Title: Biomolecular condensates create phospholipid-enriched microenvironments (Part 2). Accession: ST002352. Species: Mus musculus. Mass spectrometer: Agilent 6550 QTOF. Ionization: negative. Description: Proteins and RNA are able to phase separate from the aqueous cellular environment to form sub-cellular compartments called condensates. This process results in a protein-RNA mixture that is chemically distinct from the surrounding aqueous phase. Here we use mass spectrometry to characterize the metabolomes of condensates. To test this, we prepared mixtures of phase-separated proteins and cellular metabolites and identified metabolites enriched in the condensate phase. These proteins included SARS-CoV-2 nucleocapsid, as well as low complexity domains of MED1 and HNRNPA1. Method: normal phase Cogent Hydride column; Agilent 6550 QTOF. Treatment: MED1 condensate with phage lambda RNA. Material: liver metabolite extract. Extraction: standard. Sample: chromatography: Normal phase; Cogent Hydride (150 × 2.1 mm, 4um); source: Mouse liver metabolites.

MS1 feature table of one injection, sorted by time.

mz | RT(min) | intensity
370.000 | 9.63 | 1.2e4
136.992 | 9.65 | 1.4e4
208.935 | 9.65 | 1.3e4
195.051 | 9.65 | 1.2e4
303.193 | 9.71 | 3.0e4
365.065 | 9.73 | 4.3e4
290.116 | 9.73 | 3.2e4
274.076 | 9.73 | 2.5e4
659.080 | 9.75 | 2.3e4
205.036 | 9.78 | 3.7e4
366.044 | 9.80 | 4.6e4
288.066 | 9.80 | 3.3e4
326.992 | 9.81 | 1.6e4
651.114 | 9.83 | 4.2e4
635.142 | 9.83 | 3.1e4
328.058 | 9.85 | 2.3e4
220.989 | 9.85 | 2.0e4
170.992 | 9.85 | 1.8e4
294.890 | 9.86 | 2.7e4
311.902 | 9.86 | 2.3e4
321.039 | 9.86 | 2.1e4
247.941 | 9.86 | 1.9e4
340.044 | 9.86 | 1.9e4
322.035 | 9.86 | 1.7e4
294.993 | 9.88 | 4.1e4
293.892 | 9.88 | 3.3e4
173.006 | 9.88 | 3.1e4
250.988 | 9.88 | 2.3e4
361.001 | 9.88 | 1.9e4
173.958 | 9.88 | 1.7e4
264.074 | 9.88 | 1.6e4
176.935 | 9.89 | 3.1e4
359.040 | 9.89 | 2.5e4
336.050 | 9.89 | 2.3e4
252.915 | 9.91 | 4.1e4
169.018 | 9.91 | 3.9e4
636.122 | 9.91 | 2.6e4
102.056 | 9.93 | 3.9e4
447.036 | 9.95 | 2.4e4
289.278 | 9.96 | 4.3e4
621.133 | 9.96 | 4.2e4
329.039 | 9.96 | 4.0e4
123.044 | 9.96 | 3.4e4
271.057 | 9.96 | 3.2e4
313.065 | 9.96 | 2.6e4
435.069 | 9.98 | 2.9e4
620.150 | 10.01 | 4.5e4
138.985 | 10.01 | 2.1e4
604.175 | 10.03 | 3.1e4
638.109 | 10.04 | 3.4e4
603.188 | 10.06 | 3.9e4
144.547 | 10.06 | 2.4e4
202.120 | 10.09 | 3.5e4
272.089 | 10.09 | 3.3e4
634.127 | 10.14 | 4.6e4
314.996 | 10.16 | 3.9e4
184.028 | 10.16 | 3.2e4
203.067 | 10.18 | 3.0e4
171.500 | 10.19 | 3.8e4
234.923 | 10.19 | 2.5e4
316.044 | 10.19 | 2.2e4
418.965 | 10.23 | 3.2e4
605.156 | 10.29 | 4.5e4
639.093 | 10.29 | 4.3e4
203.104 | 10.44 | 3.2e4
352.052 | 10.62 | 3.4e4
335.047 | 10.62 | 3.2e4
100.934 | 10.62 | 3.2e4
145.540 | 10.64 | 3.4e4
60.017 | 10.64 | 3.1e4
238.892 | 10.66 | 3.9e4
622.125 | 10.86 | 4.0e4
915.217 | 10.87 | 3.0e4
203.104 | 11.05 | 4.3e4
145.540 | 11.05 | 4.1e4
159.114 | 11.05 | 3.2e4
238.892 | 11.14 | 4.1e4
289.035 | 11.20 | 3.9e4
389.051 | 11.32 | 4.3e4
145.540 | 11.33 | 2.8e4
262.069 | 11.35 | 3.9e4
605.155 | 11.35 | 3.7e4
191.020 | 11.43 | 3.6e4
141.067 | 11.45 | 3.4e4
100.934 | 11.45 | 3.1e4
130.944 | 11.47 | 4.6e4
1052.409 | 11.50 | 2.7e4
132.924 | 11.50 | 2.6e4
145.061 | 11.52 | 2.2e4
186.974 | 11.53 | 3.8e4
154.949 | 11.53 | 2.9e4
246.941 | 11.53 | 2.7e4
340.001 | 11.55 | 3.8e4
292.892 | 11.55 | 2.8e4
144.992 | 11.58 | 2.7e4
158.993 | 11.60 | 3.8e4
317.922 | 11.63 | 4.0e4
301.908 | 11.63 | 3.4e4
99.972 | 11.65 | 2.2e4
292.943 | 11.68 | 3.1e4
276.875 | 11.68 | 2.4e4
192.962 | 11.70 | 4.1e4
141.017 | 11.70 | 3.7e4
224.948 | 11.75 | 2.8e4
156.944 | 11.75 | 1.9e4
244.955 | 11.77 | 3.5e4
551.113 | 11.77 | 2.5e4
404.847 | 11.78 | 2.8e4
406.842 | 11.80 | 2.0e4
564.795 | 11.81 | 4.5e4
442.810 | 11.81 | 3.6e4
263.910 | 11.81 | 2.1e4
246.946 | 11.81 | 1.8e4
669.998 | 11.81 | 1.8e4
243.903 | 11.81 | 1.5e4
260.914 | 11.83 | 4.5e4
380.848 | 11.83 | 4.4e4
102.975 | 11.83 | 3.2e4
440.814 | 11.83 | 2.2e4
323.876 | 11.83 | 2.1e4
522.783 | 11.83 | 2.1e4
158.933 | 11.83 | 1.5e4
321.881 | 11.85 | 4.4e4
724.740 | 11.85 | 1.8e4
298.879 | 11.86 | 2.7e4
426.851 | 11.86 | 2.2e4
366.883 | 11.86 | 1.8e4
283.264 | 11.86 | 1.7e4
592.966 | 11.86 | 1.5e4
424.855 | 11.88 | 3.6e4
562.799 | 11.88 | 3.0e4
241.908 | 11.90 | 2.8e4
622.766 | 11.90 | 2.0e4
346.878 | 11.90 | 1.8e4
563.798 | 11.90 | 1.8e4
378.852 | 11.91 | 3.6e4
422.860 | 11.91 | 2.0e4
624.762 | 11.91 | 1.8e4
518.791 | 11.91 | 1.6e4
572.959 | 11.93 | 1.5e4
642.772 | 11.95 | 2.1e4
482.826 | 11.96 | 4.2e4
244.984 | 11.96 | 1.8e4
640.776 | 11.96 | 1.6e4
275.125 | 11.98 | 2.3e4
376.856 | 12.01 | 3.0e4
481.830 | 12.01 | 1.9e4
344.882 | 12.03 | 3.0e4
154.063 | 12.05 | 3.9e4
283.918 | 12.05 | 2.3e4
480.831 | 12.06 | 3.7e4
285.914 | 12.06 | 2.4e4
282.919 | 12.10 | 3.5e4
144.976 | 12.13 | 4.4e4
342.886 | 12.14 | 4.3e4
913.212 | 12.16 | 2.5e4
162.984 | 12.18 | 2.5e4
85.008 | 12.29 | 2.3e4
417.069 | 12.38 | 2.4e4
389.055 | 12.39 | 4.2e4
415.063 | 12.39 | 3.9e4
232.925 | 12.39 | 2.4e4
222.952 | 12.48 | 2.7e4
130.944 | 12.56 | 3.5e4
142.980 | 12.69 | 3.0e4
200.951 | 12.82 | 4.6e4
352.053 | 13.01 | 4.0e4
123.044 | 13.87 | 2.7e4
289.505 | 13.95 | 3.2e4
123.044 | 14.18 | 2.9e4
340.001 | 14.33 | 4.5e4
194.906 | 14.56 | 4.0e4
595.020 | 14.96 | 2.9e4
123.044 | 15.06 | 2.8e4
273.590 | 15.29 | 3.2e4
840.276 | 15.30 | 3.2e4
242.080 | 15.32 | 3.4e4
138.987 | 15.44 | 2.7e4
203.104 | 15.45 | 2.5e4
289.576 | 16.10 | 3.0e4
595.019 | 16.26 | 3.3e4
246.941 | 16.35 | 2.5e4
292.892 | 16.38 | 2.7e4
607.132 | 16.69 | 4.0e4
288.951 | 16.81 | 3.1e4
123.013 | 17.62 | 2.3e4
637.089 | 17.75 | 4.2e4
347.002 | 17.80 | 3.0e4
288.951 | 17.89 | 2.5e4
333.040 | 18.03 | 2.5e4
289.605 | 18.17 | 2.3e4
288.951 | 18.22 | 2.4e4
483.883 | 18.33 | 3.8e4
588.854 | 18.35 | 2.8e4
289.529 | 18.41 | 3.1e4
289.598 | 18.46 | 2.6e4
381.906 | 18.48 | 3.1e4
310.902 | 18.56 | 2.4e4
194.906 | 18.91 | 2.5e4
76.970 | 19.01 | 3.5e4
